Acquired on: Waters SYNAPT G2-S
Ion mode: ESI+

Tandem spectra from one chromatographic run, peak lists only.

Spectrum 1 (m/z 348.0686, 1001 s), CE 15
strong (>30%): 204.833 136.064
medium (5-30%): 266.839 222.841 205.830 266.827 202.841 222.846 206.901 171.809

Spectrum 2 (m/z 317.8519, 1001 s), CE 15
strong (>30%): 211.853 252.076 234.869 134.945 195.118 116.935 180.091 144.873 197.133 209.129

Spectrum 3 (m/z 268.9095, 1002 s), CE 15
strong (>30%): 190.771 210.885 210.875
medium (5-30%): 131.051 195.826 148.921 110.909 205.866 208.884 107.879

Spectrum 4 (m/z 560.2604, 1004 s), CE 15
strong (>30%): 560.264 560.253
medium (5-30%): 195.990 542.257 186.914 220.936
weak (<5%): 529.409 294.809 356.272 405.719

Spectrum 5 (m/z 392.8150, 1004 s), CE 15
strong (>30%): 156.890 228.819 191.109 331.787 212.829 258.826 338.066 199.796 294.797 229.841

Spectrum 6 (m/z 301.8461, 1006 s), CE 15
strong (>30%): 172.861 128.873 215.872 149.057 119.051
medium (5-30%): 161.046 153.070 223.062 225.215 129.088

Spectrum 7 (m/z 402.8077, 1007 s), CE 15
strong (>30%): 244.813 330.826 192.839 338.874 296.830 145.105 158.045 198.829 248.807 351.363

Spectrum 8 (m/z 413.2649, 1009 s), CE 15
strong (>30%): 413.264 264.797 311.793 156.888 280.783 263.775 204.833 304.755 156.980 247.098

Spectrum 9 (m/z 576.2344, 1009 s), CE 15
strong (>30%): 576.232
medium (5-30%): 136.061 531.932 299.885 400.065 312.930 350.894 536.679 412.658 194.881

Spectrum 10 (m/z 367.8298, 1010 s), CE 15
strong (>30%): 220.828 233.863 229.885 218.863 294.850 302.251 349.064 230.837 204.834 248.834

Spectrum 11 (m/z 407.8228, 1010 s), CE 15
strong (>30%): 264.806 326.801 274.797 298.803 228.801 265.821 262.804 367.782 331.811 204.834

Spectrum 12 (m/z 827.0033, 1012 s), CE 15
strong (>30%): 192.924 288.069 560.964 135.979 598.353 695.989 760.264 697.635 740.052 742.592

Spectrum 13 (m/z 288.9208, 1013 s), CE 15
strong (>30%): 200.944 172.864 128.873 132.943 151.123 172.860 196.914 132.903
medium (5-30%): 174.897 247.837

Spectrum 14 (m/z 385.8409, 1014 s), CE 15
strong (>30%): 254.849 283.803 277.829 185.835 256.845 249.837 318.873 169.905 251.844 277.836

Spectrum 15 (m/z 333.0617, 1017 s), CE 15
strong (>30%): 246.878 276.875 240.867 130.048 258.880 317.848 232.836 187.830 304.741 206.864

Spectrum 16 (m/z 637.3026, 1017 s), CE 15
strong (>30%): 555.200 434.765 133.985 391.804 498.658 591.190 195.946 610.223 572.168 288.071

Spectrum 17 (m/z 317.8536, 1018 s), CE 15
strong (>30%): 120.041 244.887 280.869 304.215 316.297 164.893 262.862 200.925 217.928 116.062

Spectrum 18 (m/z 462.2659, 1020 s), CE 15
strong (>30%): 319.240 462.268 159.119 446.715 160.120 162.076 155.082 197.130 320.248 213.168

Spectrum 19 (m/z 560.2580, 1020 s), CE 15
strong (>30%): 560.259
medium (5-30%): 157.107
weak (<5%): 475.860 543.255 310.862 215.945 470.780 542.251 182.933 325.085

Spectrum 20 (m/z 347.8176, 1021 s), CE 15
strong (>30%): 204.836
medium (5-30%): 206.828 222.848 205.838 202.839 266.836 248.825 143.860 186.074 119.036

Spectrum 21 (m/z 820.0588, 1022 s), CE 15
strong (>30%): 684.153 670.198 466.687 597.604 226.954 560.270 601.209 762.815 698.685 401.403

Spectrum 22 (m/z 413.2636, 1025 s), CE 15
strong (>30%): 204.833 263.814 167.931 280.854 245.771 137.098 355.804 216.125 357.759 309.780

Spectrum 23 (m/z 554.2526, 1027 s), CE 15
strong (>30%): 500.213 554.249 518.227 518.210 536.240 501.207 234.861 299.722 381.764 519.235

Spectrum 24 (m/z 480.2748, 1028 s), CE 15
strong (>30%): 161.129 126.023 337.250 462.262 281.862 105.071 173.133 347.812 395.791 374.789

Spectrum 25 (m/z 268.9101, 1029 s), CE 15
strong (>30%): 192.868 210.876 133.900 198.935 236.872 149.935 150.017 210.885 242.927 184.859

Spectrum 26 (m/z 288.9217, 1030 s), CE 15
strong (>30%): 229.877 174.880 212.872 172.867 173.858 172.947 211.862 254.951 222.850 205.182

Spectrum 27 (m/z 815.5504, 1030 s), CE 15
strong (>30%): 443.894 685.657 702.359 762.586 734.606 779.334 735.058 461.206 593.277 560.267

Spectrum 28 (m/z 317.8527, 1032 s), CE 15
strong (>30%): 181.050 214.830 213.789 188.856 172.862 216.833 230.904 170.867 173.041 157.879

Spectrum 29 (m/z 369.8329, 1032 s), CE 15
strong (>30%): 221.774 242.824 240.000 264.802 327.832 310.826 336.970 268.706 327.960 183.874

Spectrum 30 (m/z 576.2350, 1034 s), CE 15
strong (>30%): 576.232 136.063 293.365 328.788 392.833 244.985 428.083 466.771 264.874 436.834

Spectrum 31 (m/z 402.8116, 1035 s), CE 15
strong (>30%): 251.820 340.813 274.837 294.805 265.799 243.838 254.849 200.890 319.843 312.812

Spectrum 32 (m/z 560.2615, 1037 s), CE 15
strong (>30%): 560.256
weak (<5%): 294.807 411.740 312.834 405.725 427.788 424.875 382.769 361.179 542.246

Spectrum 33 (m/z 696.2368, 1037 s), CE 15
strong (>30%): 560.261 561.264
medium (5-30%): 562.257 133.836
weak (<5%): 600.763 584.098 629.245 630.650 136.063 449.085

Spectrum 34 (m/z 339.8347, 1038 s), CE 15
strong (>30%): 130.905 174.881 171.858 191.827 129.058 223.876 187.927 171.082 248.828 188.862

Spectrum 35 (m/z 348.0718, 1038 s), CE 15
strong (>30%): 204.834 136.062 266.834
medium (5-30%): 137.064 132.905 222.842 156.891 126.870 242.845 267.832

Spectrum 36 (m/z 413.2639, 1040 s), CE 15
strong (>30%): 264.801 265.812 301.143 281.803 280.842 413.266 280.279 278.833 283.815 301.820

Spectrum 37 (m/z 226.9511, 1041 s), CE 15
strong (>30%): 150.917 132.908 173.080 211.879 182.923

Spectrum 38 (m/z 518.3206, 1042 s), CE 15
strong (>30%): 148.003 502.275 459.249 407.828 228.907 148.008 169.099 288.921 390.241 415.227

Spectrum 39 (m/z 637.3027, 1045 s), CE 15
strong (>30%): 574.196 574.692 371.756 446.942 540.158 433.756 546.681 360.891 576.170 447.007

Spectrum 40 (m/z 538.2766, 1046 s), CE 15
strong (>30%): 502.257 148.003 484.239 413.266
medium (5-30%): 502.268 395.265 328.778 485.231 474.730 395.247

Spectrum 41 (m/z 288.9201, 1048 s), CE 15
strong (>30%): 209.861
medium (5-30%): 187.814 132.908 169.925 162.970 199.929 202.895 127.901 184.215 205.894

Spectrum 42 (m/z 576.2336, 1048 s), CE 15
strong (>30%): 576.234
medium (5-30%): 136.064 336.846 320.820 393.782 491.833 262.863 532.643 457.736 500.723

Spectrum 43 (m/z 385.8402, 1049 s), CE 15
strong (>30%): 264.799 285.785 282.816 249.960 268.312 272.855 329.801 113.880 290.800 138.973

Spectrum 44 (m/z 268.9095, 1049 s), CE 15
strong (>30%): 192.881 207.877 229.136 149.910 134.107 228.891 178.924 133.094 189.869

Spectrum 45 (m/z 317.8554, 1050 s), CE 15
strong (>30%): 223.145 119.926 220.125 186.853 198.832 107.086 209.134 214.842 257.877 212.841

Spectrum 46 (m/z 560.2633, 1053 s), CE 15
strong (>30%): 560.261
weak (<5%): 543.266 241.874 423.889 394.003 332.991 391.040 287.135 160.120 427.793

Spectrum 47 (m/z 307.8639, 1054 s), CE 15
strong (>30%): 209.874
medium (5-30%): 227.888 250.892 192.871 250.902 210.870 287.986 108.045 228.883 268.909

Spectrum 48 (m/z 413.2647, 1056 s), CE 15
strong (>30%): 301.138 256.850 204.837 284.847 224.911 413.261 251.077 394.818 311.798 247.830

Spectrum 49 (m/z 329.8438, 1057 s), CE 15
strong (>30%): 249.832 218.875 232.105 287.844 296.833 250.837 192.841 140.920 221.889 241.846

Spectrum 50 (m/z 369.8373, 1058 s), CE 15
strong (>30%): 287.841 290.826 295.794 266.961 208.904 257.840 289.869 247.797 140.955 238.874

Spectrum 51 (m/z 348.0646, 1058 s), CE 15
strong (>30%): 204.833 136.062 156.889 193.098 204.838 213.833 122.951 266.832
medium (5-30%): 226.814 206.830

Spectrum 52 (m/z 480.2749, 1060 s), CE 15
strong (>30%): 173.136 355.267 323.737 237.161 377.784 199.144 295.245 282.229 288.963 301.843

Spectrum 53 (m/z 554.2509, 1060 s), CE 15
strong (>30%): 518.230 536.239 346.820 403.116 205.984 429.213 334.768 399.793 537.238 166.020

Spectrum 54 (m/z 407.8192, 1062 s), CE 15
strong (>30%): 136.063 264.799 258.803 220.840 362.860 261.775 360.317 193.054 287.129 348.829

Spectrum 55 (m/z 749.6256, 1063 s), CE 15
strong (>30%): 139.861 677.742 583.047 423.239 624.632 176.076 432.771 594.635 559.637 485.213

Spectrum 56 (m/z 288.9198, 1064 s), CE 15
strong (>30%): 201.044 229.871 158.866 248.088 212.873 160.190 207.884 212.865 192.836 203.914

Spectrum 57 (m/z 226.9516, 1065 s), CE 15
strong (>30%): 171.863 203.171 222.557 167.869 198.722

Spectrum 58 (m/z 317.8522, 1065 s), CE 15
strong (>30%): 188.920 290.169 234.824 249.166 222.876 278.856 211.849 167.865 178.070 153.885

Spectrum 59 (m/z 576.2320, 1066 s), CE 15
strong (>30%): 576.237
medium (5-30%): 467.693 318.843 384.764 136.062 289.058 456.712 327.848 445.775 531.735

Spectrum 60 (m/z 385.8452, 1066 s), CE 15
strong (>30%): 275.859 266.797 284.797 334.121 236.836 267.845 252.820 255.844 279.844 283.809
